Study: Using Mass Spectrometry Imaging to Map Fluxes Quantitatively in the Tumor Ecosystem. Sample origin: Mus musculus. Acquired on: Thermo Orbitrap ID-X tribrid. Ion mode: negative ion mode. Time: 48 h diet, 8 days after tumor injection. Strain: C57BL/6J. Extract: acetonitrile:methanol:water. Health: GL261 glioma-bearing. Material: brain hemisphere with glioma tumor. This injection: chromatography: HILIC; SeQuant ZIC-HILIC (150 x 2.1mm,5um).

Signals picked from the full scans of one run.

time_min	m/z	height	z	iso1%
3.11	468.333	1.6e4	-	-
3.11	173.009	1.4e4	-	-
3.11	438.309	1.4e4	-	-
3.11	110.025	1.2e4	-	-
3.11	372.105	1.1e4	-	-
3.11	392.301	8.3e3	-	-
3.11	496.364	7.7e3	-	-
3.11	267.233	4.2e3	-	-
3.11	177.040	4.0e3	-	-
3.11	117.929	3.9e3	-	-
3.14	189.077	9.5e3	-	-
3.14	233.030	8.1e3	-	-
3.14	82.030	7.1e3	-	-
3.14	121.041	7.1e3	-	-
3.14	173.045	4.8e3	-	-
3.14	113.035	3.7e3	-	-
3.14	157.087	2.7e3	-	-
3.17	333.109	2.9e4	1	19
3.17	189.040	2.4e4	-	-
3.17	77.970	2.0e4	-	-
3.17	306.058	1.4e4	-	-
3.17	140.986	1.3e4	-	-
3.17	123.902	9.3e3	-	-
3.17	322.114	6.1e3	-	-
3.17	636.385	5.7e3	-	-
3.17	279.039	5.0e3	-	-
3.20	83.025	2.4e4	-	-
3.20	173.026	1.3e4	-	-
3.20	487.132	8.4e3	-	-
3.20	515.681	8.0e3	-	-
3.20	87.045	6.2e3	-	-
3.20	140.035	4.9e3	-	-
3.22	96.977	2.6e4	-	-
3.22	187.072	2.0e4	-	-
3.22	110.025	1.5e4	-	-
3.22	76.012	1.2e4	-	-
3.22	303.083	1.1e4	-	-
3.22	119.035	9.3e3	-	-
3.22	319.078	7.5e3	-	-
3.22	72.993	7.2e3	-	-
